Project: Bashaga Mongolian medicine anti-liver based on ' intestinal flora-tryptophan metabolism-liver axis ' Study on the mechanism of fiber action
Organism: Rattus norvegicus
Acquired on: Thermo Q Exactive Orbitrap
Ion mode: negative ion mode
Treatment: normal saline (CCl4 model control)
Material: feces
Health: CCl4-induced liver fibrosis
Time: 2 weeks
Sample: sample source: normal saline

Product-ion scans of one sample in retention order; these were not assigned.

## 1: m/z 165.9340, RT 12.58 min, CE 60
# Ion m/z	int
66.0083	1.000
66.6842	0.068
68.4855	0.074
68.5113	0.074
69.8664	0.069
80.5795	0.078
83.5313	0.081
92.3434	0.139
100.8246	0.070

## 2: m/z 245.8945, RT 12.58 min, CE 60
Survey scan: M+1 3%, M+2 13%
# Ion m/z	int
61.9869	1.000

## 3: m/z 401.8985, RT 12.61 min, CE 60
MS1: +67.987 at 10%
# Ion m/z	int
61.9869	1.000

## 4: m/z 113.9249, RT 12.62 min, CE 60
# Ion m/z	int
97.9299	1.000
113.9249	0.206

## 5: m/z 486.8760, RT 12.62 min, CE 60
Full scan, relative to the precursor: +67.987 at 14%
# Ion m/z	int
92.3398	1.000
92.3448	0.782
92.8520	0.502
110.5676	0.579
121.4077	0.521
144.4828	0.490
181.3323	0.493
188.3763	0.512

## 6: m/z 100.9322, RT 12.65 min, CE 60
# Ion m/z	int
99.9245	1.000
100.9246	0.082
100.9323	0.080
100.9596	0.130

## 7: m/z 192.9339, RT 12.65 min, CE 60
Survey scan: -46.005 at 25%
# Ion m/z	int
55.0068	0.156
65.9970	1.000
99.9242	0.750
109.9326	0.237

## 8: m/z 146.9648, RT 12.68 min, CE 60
# Ion m/z	int
61.9869	1.000

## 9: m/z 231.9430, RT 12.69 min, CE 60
# Ion m/z	int
61.9869	1.000

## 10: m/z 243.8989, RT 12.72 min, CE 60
# Ion m/z	int
61.9869	1.000
99.9241	0.051

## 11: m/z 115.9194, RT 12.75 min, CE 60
# Ion m/z	int
99.9244	1.000
100.9245	0.082
115.9194	0.119

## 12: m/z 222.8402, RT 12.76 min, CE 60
# Ion m/z	int
99.9244	1.000
100.9242	0.046

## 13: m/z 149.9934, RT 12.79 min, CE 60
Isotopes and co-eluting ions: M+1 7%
# Ion m/z	int
50.7572	0.388
50.7596	0.393
51.1334	0.400
54.2214	0.510
55.1428	0.457
84.6656	0.562
91.1181	0.519
92.3415	1.000
94.4353	0.531

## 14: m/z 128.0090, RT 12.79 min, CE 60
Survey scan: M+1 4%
# Ion m/z	int
51.9514	0.554
63.7082	0.567
67.9353	0.630
91.6497	0.520
92.3420	1.000
99.9243	0.891
104.6861	0.635

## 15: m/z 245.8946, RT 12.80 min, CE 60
# Ion m/z	int
61.9870	1.000
88.8927	0.054
91.0677	0.057
99.9242	0.240
137.8395	0.059

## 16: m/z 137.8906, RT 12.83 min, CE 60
# Ion m/z	int
62.0031	0.041
93.0331	0.359
97.1163	0.046
99.9243	1.000
100.9244	0.264
101.9227	0.113
104.0472	0.042
125.1312	0.040
137.8908	0.093

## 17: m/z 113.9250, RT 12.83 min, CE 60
# Ion m/z	int
97.9300	1.000
113.9249	0.227

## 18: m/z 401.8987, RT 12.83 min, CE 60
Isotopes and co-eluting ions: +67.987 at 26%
# Ion m/z	int
61.9870	1.000

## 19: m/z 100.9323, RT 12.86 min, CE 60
# Ion m/z	int
99.9244	1.000
100.9245	0.077
100.9322	0.104
100.9594	0.108

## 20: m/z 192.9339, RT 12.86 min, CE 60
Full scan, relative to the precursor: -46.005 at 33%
# Ion m/z	int
65.9970	0.895
82.0100	0.144
99.9242	1.000
107.0832	0.146
109.9329	0.285
110.9446	0.160
131.8914	0.145
133.0921	0.169

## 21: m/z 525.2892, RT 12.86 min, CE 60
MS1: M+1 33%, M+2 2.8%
# Ion m/z	int
79.9559	1.000
121.0646	0.139
149.0598	0.281
251.0093	0.067

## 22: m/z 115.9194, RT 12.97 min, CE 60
# Ion m/z	int
99.9244	1.000
100.9244	0.090
115.9194	0.140

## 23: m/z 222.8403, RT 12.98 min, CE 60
# Ion m/z	int
58.4696	0.040
93.0330	0.054
99.9243	1.000

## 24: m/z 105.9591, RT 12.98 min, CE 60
# Ion m/z	int
55.0858	0.042
60.2103	0.043
65.0131	0.071
68.1979	0.044
68.5991	0.041
68.8600	0.040
70.3488	0.045
84.8269	0.040
103.3450	0.050
105.9591	1.000

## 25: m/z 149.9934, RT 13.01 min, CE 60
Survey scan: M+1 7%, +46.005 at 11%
# Ion m/z	int
50.8506	0.475
51.5433	0.550
51.8185	0.588
57.0586	0.568
66.8019	0.514
69.7617	0.506
70.9642	0.567
73.4794	0.569
82.5666	0.500
92.3423	1.000
95.3655	0.504
120.5742	0.645
129.9172	0.538
137.5760	0.561

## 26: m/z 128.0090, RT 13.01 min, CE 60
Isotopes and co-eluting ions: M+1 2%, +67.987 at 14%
# Ion m/z	int
99.9095	0.211
99.9244	1.000
128.0095	0.256

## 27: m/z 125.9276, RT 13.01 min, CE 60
# Ion m/z	int
72.1029	0.277
99.9243	1.000
115.9129	0.300
125.9271	0.342
